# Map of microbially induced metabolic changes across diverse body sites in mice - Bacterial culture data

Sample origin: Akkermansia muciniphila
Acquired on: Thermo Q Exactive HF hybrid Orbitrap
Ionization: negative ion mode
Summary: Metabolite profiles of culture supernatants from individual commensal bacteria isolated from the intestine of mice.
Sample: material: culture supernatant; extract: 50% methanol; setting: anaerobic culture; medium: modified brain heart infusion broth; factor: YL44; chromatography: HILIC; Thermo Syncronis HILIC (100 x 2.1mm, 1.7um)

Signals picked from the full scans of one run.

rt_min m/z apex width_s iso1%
4.32 274.985 4.0e4 10 -
4.32 169.047 3.5e4 9 -
4.32 214.071 2.5e4 7 -
4.32 414.160 1.8e4 8 -
4.32 213.016 1.6e4 9 -
4.32 157.930 1.2e4 60 -
4.32 172.985 1.0e4 30 -
4.32 175.957 9.5e3 24 -
4.32 93.009 9.5e3 18 -
4.32 79.957 9.3e3 9 -
4.33 396.150 9.5e4 6 17
4.33 114.934 4.6e4 108 -
4.33 85.999 2.4e4 18 -
4.33 241.068 2.4e4 9 -
4.33 184.934 2.1e4 23 -
4.33 89.040 1.7e4 17 -
4.33 178.919 9.8e3 44 -
4.34 118.924 7.5e4 41 -
4.34 313.091 3.3e4 7 -
4.34 170.045 2.9e4 26 -
4.34 329.083 1.9e4 9 -
4.34 366.013 1.9e4 7 -
4.34 454.136 1.2e4 7 -
4.34 224.936 1.1e4 35 -
4.35 356.119 8.7e4 7 14
4.35 367.103 5.7e4 12 12
4.35 277.072 3.4e4 12 -
4.35 496.177 3.1e4 5 -
4.35 121.029 2.5e4 5 -
4.35 237.039 1.7e4 5 -
4.35 366.107 1.6e4 12 -
4.35 91.028 1.5e4 35 -
4.35 421.031 1.3e4 5 -
4.35 230.951 1.2e4 16 -
4.35 101.924 1.2e4 44 -
4.35 330.003 1.1e4 9 -
4.35 283.998 9.3e3 11 -
4.37 134.864 5.0e4 33 -
4.37 425.239 4.8e4 8 21
4.37 336.080 2.5e4 6 -
4.37 259.128 1.9e4 8 -
4.37 245.965 1.4e4 21 -
4.37 131.059 1.4e4 11 -
4.37 113.988 1.4e4 50 -
4.37 161.997 1.2e4 12 -
4.38 132.867 9.0e4 32 -
4.38 297.069 6.2e4 7 12
4.38 300.097 5.7e4 6 -
4.38 146.045 5.7e4 10 -
4.38 185.949 4.4e4 7 -
4.38 139.003 3.6e4 6 -
4.38 372.158 2.9e4 5 -
4.38 283.067 2.6e4 6 -
4.38 329.006 2.2e4 6 -
4.38 459.171 2.1e4 5 -
4.38 287.040 1.6e4 6 -
4.38 200.055 1.5e4 5 -
4.38 251.064 1.0e4 6 -
4.39 298.128 3.7e4 5 -
4.39 265.058 1.4e4 6 -
4.41 185.949 4.9e4 4 -
4.41 249.807 4.2e4 9 -
4.42 243.061 5.2e4 8 9
4.42 270.941 3.1e4 75 -
4.42 372.095 2.5e4 4 -
4.42 374.170 2.1e4 4 -
4.42 291.957 1.8e4 5 -
4.42 89.009 1.6e4 6 -
4.42 159.869 1.5e4 28 -
4.42 228.797 1.2e4 29 -
4.42 234.955 1.1e4 6 -
4.42 262.038 1.1e4 6 -
4.42 171.029 9.2e3 6 -
4.44 316.897 4.2e4 5 -
4.44 203.018 4.0e4 6 -
4.44 114.055 4.0e4 6 -
4.44 162.982 3.2e4 7 -
4.44 318.894 2.8e4 4 -
4.44 158.045 2.5e4 6 -
4.44 260.020 1.8e4 6 -
4.44 226.082 1.5e4 7 -
4.44 220.046 1.4e4 6 -
4.44 171.007 1.4e4 6 -
4.44 157.967 1.4e4 26 -
4.44 190.071 1.3e4 9 -
4.44 374.129 9.4e3 45 -
4.45 92.025 3.5e4 5 -
4.45 136.028 3.3e4 6 -
4.45 181.036 1.1e4 7 -
4.45 394.158 9.8e3 6 -
4.46 362.147 5.2e4 6 17
4.46 411.187 4.1e4 6 17
4.46 389.166 2.1e4 4 -
4.46 426.095 1.1e4 6 -
4.48 409.244 9.1e4 9 -
4.48 421.181 4.0e4 4 15
4.48 277.095 2.6e4 4 -
4.48 483.244 1.5e4 3 -
4.48 568.296 1.0e4 3 -
4.50 144.030 6.2e4 5 -
4.50 159.029 4.7e4 6 -
4.50 322.103 2.3e4 6 -
4.50 361.114 1.2e4 7 -
4.50 312.074 1.1e4 6 -
4.50 284.957 1.0e4 21 -
4.51 116.920 8.2e4 11 -
4.51 199.108 2.4e4 7 -
4.52 157.871 5.7e4 15 -
4.52 269.853 2.1e4 20 -
4.52 410.247 2.0e4 10 -
4.53 84.990 8.8e4 71 -
4.53 102.956 4.1e4 43 -
4.53 180.899 1.9e4 27 -
4.53 89.009 1.5e4 4 -
4.53 136.909 1.2e4 42 -
4.53 229.938 1.2e4 41 -
4.53 251.077 1.2e4 4 -
4.53 115.020 9.9e3 26 -
4.53 250.071 9.6e3 5 -
4.53 196.978 9.3e3 21 -
4.55 214.082 8.6e4 9 -
4.55 185.949 5.4e4 12 -
4.55 443.190 1.3e4 10 -
4.55 323.967 1.1e4 19 -
4.55 189.931 1.0e4 47 -
4.56 241.082 9.4e4 6 8
4.56 157.036 2.8e4 4 -
4.56 141.959 1.1e4 39 -
4.57 173.056 7.4e4 7 6
4.57 113.035 4.4e4 7 -
4.57 339.198 3.5e4 14 -
4.57 169.833 1.3e4 9 -
4.58 325.183 7.2e4 13 17
4.58 151.060 2.6e4 13 -
4.58 143.045 1.7e4 7 -
4.58 202.996 1.2e4 4 -
4.59 348.116 4.5e4 6 16
4.59 202.035 4.4e4 6 -
4.59 387.048 2.7e4 6 -
4.59 145.931 2.3e4 26 -
4.59 371.180 2.1e4 4 -
4.61 277.095 8.8e4 4 10
4.61 421.181 6.7e4 5 12
4.61 341.043 5.9e4 4 9
4.61 401.959 3.3e4 4 -
4.61 403.956 2.9e4 4 -
4.61 242.115 2.8e4 5 -
4.61 197.129 2.4e4 4 -
4.61 299.076 2.3e4 5 -
4.61 526.223 1.9e4 4 -
4.61 505.226 1.8e4 4 -
4.61 261.087 1.7e4 5 -
4.61 325.079 1.6e4 4 -
4.61 263.100 1.4e4 4 -
4.61 353.131 1.3e4 4 -
4.61 369.030 1.1e4 4 -
4.61 396.061 1.1e4 4 -
4.62 201.956 6.9e4 26 -
4.62 328.186 6.1e4 6 16
4.62 311.167 5.2e4 12 18
4.62 326.095 4.9e4 5 11
4.62 198.807 1.6e4 8 -
4.62 430.028 1.1e4 57 -
4.62 331.149 1.1e4 5 -
4.63 110.957 4.0e4 8 -
4.63 255.821 3.9e4 7 -
4.63 257.818 3.6e4 8 -
4.63 129.975 2.9e4 8 -
4.63 207.918 2.8e4 6 -
4.63 188.932 1.8e4 51 -
4.63 258.914 1.7e4 20 -
4.63 144.943 1.5e4 25 -
4.63 398.090 1.3e4 25 -
4.63 174.001 1.3e4 6 -
4.63 214.032 1.1e4 6 -
4.63 191.931 1.1e4 29 -
4.63 259.815 9.5e3 6 -
4.64 244.849 4.4e4 12 -
4.64 246.846 4.2e4 13 -
4.64 101.980 3.0e4 9 -
4.64 128.060 1.9e4 9 -
4.64 167.836 1.3e4 9 -
4.64 119.946 1.2e4 6 -
4.64 245.946 9.4e3 31 -
4.64 187.860 9.3e3 6 -
4.65 213.123 8.6e4 11 -
4.65 146.965 6.5e4 5 -
4.65 193.815 3.7e4 8 -
4.65 61.979 1.5e4 4 -
4.65 248.843 1.3e4 12 -
4.66 245.059 4.3e4 5 -
4.66 388.186 3.3e4 4 -
4.66 93.045 2.3e4 8 -
4.66 392.142 2.1e4 3 -
4.66 285.144 2.0e4 6 -
4.66 297.151 1.9e4 6 -
4.66 311.881 1.8e4 4 -
4.66 414.142 1.8e4 2 -
4.66 277.139 1.8e4 10 -
4.66 280.079 1.2e4 3 -
